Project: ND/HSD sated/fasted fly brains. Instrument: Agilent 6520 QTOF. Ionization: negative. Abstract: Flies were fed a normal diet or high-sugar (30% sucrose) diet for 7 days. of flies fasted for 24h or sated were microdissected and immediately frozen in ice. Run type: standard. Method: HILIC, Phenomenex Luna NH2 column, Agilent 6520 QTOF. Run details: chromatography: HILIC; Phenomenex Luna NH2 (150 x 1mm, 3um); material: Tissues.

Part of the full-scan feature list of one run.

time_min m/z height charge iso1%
18.63 233.060 7.7e2 - -
18.65 209.934 9.9e2 - -
18.65 165.024 6.7e2 - -
18.65 432.834 6.0e2 - -
18.68 318.887 6.4e2 - -
18.70 275.880 6.0e2 - -
18.70 520.849 5.3e2 - -
18.70 285.101 5.0e2 - -
18.72 259.921 7.4e2 - -
18.72 290.911 7.1e2 - -
18.72 491.802 6.6e2 - -
18.72 330.913 6.5e2 - -
18.72 260.921 6.5e2 - -
18.72 346.873 5.4e2 - -
18.72 435.082 5.3e2 - -
18.72 141.016 5.0e2 - -
18.72 276.875 4.9e2 - -
18.73 307.079 8.5e2 - -
18.73 152.930 7.6e2 - -
18.73 283.262 5.8e2 - -
18.75 353.861 9.1e2 - -
18.75 150.935 9.1e2 - -
18.77 270.886 5.6e2 - -
18.78 253.022 5.2e2 - -
18.80 313.912 5.9e2 - -
18.85 247.040 7.8e2 - -
18.85 115.076 4.9e2 - -
18.87 120.037 5.1e2 - -
18.88 578.815 9.2e2 1 57
18.88 440.872 8.6e2 - -
18.88 415.875 7.4e2 - -
18.88 285.050 5.9e2 - -
18.88 275.883 5.5e2 - -
18.88 313.907 5.1e2 - -
18.88 672.748 5.0e2 - -
18.90 533.811 1.2e3 - -
18.90 518.848 1.1e3 - -
18.90 431.224 8.8e2 - -
18.90 655.792 5.0e2 - -
18.92 366.985 1.1e3 - -
18.92 594.775 1.1e3 1 62
18.92 691.976 9.9e2 - -
18.92 233.067 7.7e2 - -
18.92 195.040 7.2e2 - -
18.92 416.874 6.8e2 - -
18.92 318.889 6.3e2 - -
18.92 283.026 6.2e2 - -
18.92 333.025 6.1e2 - -
18.92 416.269 6.0e2 - -
18.92 455.832 6.0e2 - -
18.92 807.991 4.9e2 - -
18.93 502.995 9.8e2 - -
18.93 313.055 9.6e2 - -
18.93 247.094 9.3e2 - -
18.93 257.925 8.5e2 - -
18.93 612.783 7.3e2 - -
18.93 455.838 6.7e2 - -
18.93 177.039 6.1e2 - -
18.95 353.856 9.3e2 - -
18.95 208.067 9.0e2 - -
18.95 656.783 6.3e2 - -
18.95 147.030 5.6e2 - -
18.95 477.835 5.0e2 - -
18.97 285.097 5.9e2 - -
18.97 577.818 5.7e2 - -
18.97 630.793 5.3e2 - -
18.98 500.837 5.8e2 - -
18.98 517.852 5.5e2 - -
19.00 983.996 6.8e2 - -
19.02 174.049 7.9e2 - -
19.02 289.909 6.0e2 - -
19.02 399.100 5.5e2 - -
19.03 186.973 9.5e2 - -
19.03 176.046 7.1e2 - -
19.03 578.825 6.7e2 - -
19.05 350.861 9.9e2 - -
19.05 191.055 7.5e2 - -
19.05 432.831 6.2e2 - -
19.05 275.879 5.4e2 - -
19.05 416.269 5.1e2 - -
19.07 176.899 9.4e2 - -
19.12 490.816 6.6e2 - -
19.13 186.990 7.0e2 - -
19.15 208.087 5.1e2 - -
19.17 136.041 1.2e3 - -
19.17 73.043 8.3e2 - -
19.17 187.116 7.5e2 - -
19.17 466.962 7.2e2 - -
19.17 143.123 7.0e2 - -
19.17 176.060 6.5e2 - -
19.17 211.047 6.0e2 - -
19.18 255.252 1.2e3 - -
19.18 691.987 1.1e3 - -
19.18 352.963 1.0e3 - -
19.18 396.968 9.0e2 - -
19.18 153.003 7.3e2 - -
19.18 309.010 5.3e2 - -
19.20 157.142 9.8e2 - -
19.20 390.998 8.3e2 - -
19.20 257.944 5.2e2 - -
19.22 132.952 1.2e3 - -
19.22 430.941 9.9e2 - -
19.22 350.880 8.9e2 - -
19.22 198.970 6.2e2 - -
19.22 150.954 6.0e2 - -
19.22 116.977 5.3e2 - -
19.22 285.115 5.2e2 - -
19.23 392.968 8.9e2 - -
19.23 176.912 7.8e2 - -
19.23 283.283 6.2e2 - -
19.25 78.973 9.2e2 - -
19.25 463.958 7.6e2 - -
19.25 273.899 7.4e2 - -
19.25 147.046 6.3e2 - -
19.25 305.041 5.5e2 - -
19.27 348.952 1.1e3 - -
19.27 392.960 9.4e2 - -
19.27 371.021 6.4e2 - -
19.28 570.936 1.1e3 - -
19.28 347.016 8.6e2 - -
19.28 555.087 6.3e2 - -
19.28 530.964 5.8e2 - -
19.28 186.986 5.7e2 - -
19.28 1015.984 5.2e2 - -
19.30 549.069 1.2e3 - -
19.30 1034.990 1.2e3 - -
19.30 712.140 1.1e3 - -
19.30 338.014 1.1e3 - -
19.30 588.952 9.9e2 - -
19.30 405.947 9.1e2 - -
19.30 334.956 8.2e2 - -
19.30 557.143 6.3e2 - -
19.30 576.958 5.8e2 - -
19.30 502.943 5.2e2 - -
19.32 122.042 9.7e2 - -
19.32 510.971 9.5e2 - -
19.32 368.023 8.8e2 - -
19.32 414.880 8.7e2 - -
19.32 235.999 7.4e2 - -
19.32 173.086 7.2e2 - -
19.32 524.969 7.0e2 - -
19.32 116.968 7.0e2 - -
19.32 270.892 6.4e2 - -
19.32 552.923 6.0e2 - -
19.32 508.923 5.5e2 - -
19.32 168.996 5.3e2 - -
19.33 696.146 1.2e3 - -
19.33 446.990 5.5e2 - -
19.35 223.050 5.2e2 - -
19.35 678.101 4.8e2 - -
19.37 363.006 7.0e2 - -
19.37 115.081 6.5e2 - -
19.37 476.843 5.5e2 - -
19.37 466.945 5.5e2 - -
19.38 338.903 1.2e3 - -
19.38 192.910 1.0e3 - -
19.38 968.002 7.0e2 - -
19.40 356.991 1.2e3 - -
19.42 349.902 9.2e2 - -
19.42 488.960 7.8e2 - -
19.42 440.875 7.5e2 - -
19.42 152.934 5.9e2 - -
19.42 344.009 5.8e2 - -
19.42 410.868 5.4e2 - -
19.43 434.865 9.5e2 - -
19.43 452.881 9.2e2 - -
19.43 114.932 9.0e2 - -
19.43 134.919 6.9e2 - -
19.43 168.980 6.1e2 - -
19.45 196.907 1.1e3 - -
19.45 195.909 1.1e3 - -
19.45 186.975 7.1e2 - -
19.45 409.869 6.8e2 - -
19.45 251.057 5.9e2 - -
19.47 290.875 7.3e2 - -
19.47 486.851 5.7e2 - -
19.47 518.851 5.5e2 - -
19.48 398.865 1.1e3 - -
19.48 414.872 1.0e3 - -
19.48 214.916 9.8e2 - -
19.48 236.990 9.0e2 - -
19.48 504.859 7.5e2 - -
19.48 173.079 7.1e2 - -
19.48 116.963 6.8e2 - -
19.48 238.980 6.0e2 - -
19.48 435.085 5.5e2 - -
19.48 318.886 5.4e2 - -
19.48 416.272 5.2e2 - -
19.48 431.835 5.1e2 - -
19.50 289.950 1.2e3 - -
19.50 311.902 9.8e2 - -
19.50 176.044 9.5e2 - -
19.50 365.929 8.8e2 - -
19.50 290.948 6.7e2 - -
19.50 285.098 5.9e2 - -
19.50 259.922 5.8e2 - -
19.50 997.023 5.1e2 - -
19.52 270.884 8.4e2 - -
19.52 115.004 6.8e2 - -
19.52 306.999 5.2e2 - -
19.52 442.860 5.1e2 - -
19.53 88.991 9.2e2 - -
19.53 364.890 9.0e2 - -
19.53 174.060 5.8e2 - -
19.55 372.869 8.6e2 - -
19.55 418.910 8.2e2 - -
19.55 550.769 5.9e2 - -
19.55 152.930 5.4e2 - -
19.57 490.805 9.7e2 - -
19.57 192.906 8.8e2 - -
19.57 116.930 7.0e2 - -
19.57 171.068 5.6e2 - -
19.58 354.853 9.3e2 - -
19.58 473.848 7.7e2 - -
19.58 193.053 6.7e2 - -
19.58 145.017 5.6e2 - -
19.58 260.920 4.9e2 - -
19.60 350.861 8.0e2 - -
19.60 338.973 6.7e2 - -
19.60 306.081 5.6e2 - -
19.60 594.776 5.3e2 - -
19.60 552.821 5.3e2 - -
19.62 176.896 9.1e2 - -
19.62 330.905 8.1e2 - -
19.62 273.882 6.4e2 - -
19.62 404.936 5.1e2 - -
19.63 388.830 1.2e3 - -
19.63 1034.983 1.0e3 - -
19.63 414.972 7.3e2 - -
19.63 983.999 6.9e2 - -
19.63 208.070 6.2e2 - -
19.63 492.955 5.4e2 - -
19.63 432.831 5.0e2 - -
19.63 888.123 5.0e2 - -
19.65 792.137 9.9e2 - -
19.65 384.833 8.9e2 - -
19.65 384.970 8.3e2 - -
19.65 386.828 6.9e2 - -
19.65 237.869 6.8e2 - -
19.65 478.550 4.9e2 - -
19.67 387.833 1.1e3 - -
19.67 238.869 8.6e2 - -
19.67 257.925 6.6e2 - -
19.67 214.914 6.1e2 - -
19.67 174.056 6.1e2 - -
19.67 862.121 6.0e2 - -
19.67 389.834 5.6e2 - -
19.68 240.874 9.7e2 - -
19.68 210.999 5.7e2 - -
19.68 162.894 5.1e2 - -
19.70 421.041 1.1e3 - -
19.70 399.028 9.1e2 - -
19.70 576.995 7.9e2 - -
19.70 613.018 6.9e2 - -
19.70 285.097 5.5e2 - -
19.70 116.959 5.1e2 - -
19.72 211.004 8.2e2 - -
19.72 782.129 8.1e2 - -
19.72 516.025 7.6e2 - -
19.72 735.939 6.6e2 - -
19.72 690.994 5.5e2 - -
19.72 638.148 5.3e2 - -
19.73 384.011 1.2e3 - -
19.73 693.118 1.1e3 - -
19.73 368.038 1.1e3 - -
19.73 708.138 1.0e3 - -
19.73 672.983 9.3e2 - -
19.73 639.953 8.1e2 - -
19.73 438.052 7.5e2 - -
19.73 654.970 6.3e2 - -
19.73 383.058 5.5e2 - -
19.73 359.070 5.0e2 - -
19.75 675.976 9.2e2 - -
19.75 134.048 7.7e2 - -
19.75 494.937 4.9e2 - -
19.75 144.048 4.9e2 - -
19.77 200.986 5.2e2 - -
19.83 512.081 5.7e2 - -
19.83 115.077 5.1e2 - -
19.85 984.007 6.5e2 - -
19.85 174.061 5.3e2 - -
19.85 416.273 4.9e2 - -
19.88 259.021 5.5e2 - -
19.90 283.263 7.3e2 - -
19.90 141.018 6.4e2 - -
19.90 152.931 5.9e2 - -
19.92 983.991 6.1e2 - -
19.92 171.138 6.1e2 - -
19.92 166.138 6.0e2 - -
19.92 114.932 5.3e2 - -
19.93 1086.018 7.1e2 - -
19.93 1015.980 5.9e2 - -
19.93 176.940 5.4e2 - -
19.95 258.926 6.6e2 - -
19.95 122.134 6.1e2 - -
19.97 291.085 7.2e2 - -
19.98 376.939 5.6e2 - -
20.00 176.045 1.2e3 - -
20.00 78.044 1.1e3 - -
20.00 285.100 5.7e2 - -
20.00 240.869 5.2e2 - -
20.10 370.870 5.2e2 - -
20.12 881.022 5.3e2 - -
20.12 1031.982 5.1e2 - -
20.15 329.030 8.4e2 - -
20.15 193.055 5.1e2 - -
20.18 416.957 1.0e3 - -
20.18 259.023 5.5e2 - -
20.22 338.897 8.7e2 - -
20.23 248.971 9.8e2 - -
20.28 192.903 9.5e2 - -
20.28 372.859 6.1e2 - -
20.28 214.916 5.1e2 - -
20.30 137.937 1.0e3 - -
20.30 330.904 9.9e2 - -
20.30 177.043 5.5e2 - -
20.32 354.854 4.9e2 - -
20.33 416.962 1.2e3 1 44
20.33 152.931 6.4e2 - -
20.33 171.139 6.1e2 - -
20.35 212.911 6.9e2 - -
20.35 311.904 6.3e2 - -
20.35 259.017 5.4e2 - -
20.37 138.935 5.3e2 - -
20.38 329.027 8.1e2 - -
20.38 430.836 7.7e2 - -
20.38 288.912 7.4e2 - -
20.38 346.059 7.0e2 - -
20.38 414.867 6.1e2 - -
20.43 611.144 5.7e2 - -
20.43 395.865 5.6e2 - -
20.43 594.776 5.1e2 - -
20.45 311.899 7.7e2 - -
20.47 143.108 6.8e2 - -
20.47 168.962 6.1e2 - -
20.48 372.865 1.0e3 - -
20.48 428.838 8.9e2 - -
20.48 202.975 6.5e2 - -
20.48 283.266 6.5e2 - -
20.48 257.926 5.8e2 - -
20.50 196.904 1.2e3 - -
20.50 137.025 7.8e2 - -
20.52 141.018 5.7e2 - -
20.53 214.913 1.0e3 - -
20.53 983.999 8.2e2 - -
20.55 395.871 5.9e2 - -
20.57 116.960 8.1e2 - -
20.57 152.930 6.7e2 - -
20.58 490.803 9.6e2 - -
20.58 152.933 5.6e2 - -
20.60 248.975 8.3e2 - -
20.62 494.940 1.2e3 - -
20.62 346.053 8.0e2 - -
20.62 257.924 7.1e2 - -
20.62 193.054 6.0e2 - -
20.63 285.048 7.3e2 - -
20.68 212.910 7.0e2 - -
20.68 248.970 6.1e2 - -
20.70 329.032 8.6e2 - -
20.70 390.867 8.5e2 - -
20.70 673.960 8.4e2 - -
20.70 291.084 8.0e2 - -
20.70 174.059 7.2e2 - -
20.70 473.850 5.7e2 - -
20.70 253.023 5.5e2 - -
20.72 150.936 8.7e2 - -
20.72 252.923 7.4e2 - -
20.72 536.806 7.0e2 - -
20.72 422.016 6.9e2 - -
20.73 208.071 7.8e2 - -
20.73 138.940 5.5e2 - -
20.73 432.831 4.9e2 - -
20.75 143.108 7.4e2 - -
20.75 535.805 5.4e2 - -
20.77 956.974 1.1e3 - -
20.77 196.907 8.2e2 - -
20.77 116.964 8.1e2 - -
20.77 259.920 7.9e2 - -
20.77 330.902 7.9e2 - -
20.78 255.233 1.2e3 - -
20.78 329.029 7.3e2 - -
20.78 171.142 6.0e2 - -
20.78 318.893 4.9e2 - -
20.82 414.870 8.8e2 - -
20.85 416.960 9.2e2 - -
20.85 416.270 5.8e2 - -
20.85 550.766 5.6e2 - -
20.87 143.109 5.9e2 - -
20.87 283.262 5.9e2 - -
20.88 390.860 5.4e2 - -
20.93 354.854 9.2e2 - -
20.93 150.937 7.5e2 - -
20.93 252.925 6.1e2 - -
20.95 253.018 8.3e2 - -
20.95 202.976 5.3e2 - -
20.97 248.973 7.7e2 - -
20.98 212.911 7.7e2 - -
20.98 330.902 7.2e2 - -
20.98 289.909 5.2e2 - -
21.00 116.964 7.9e2 - -
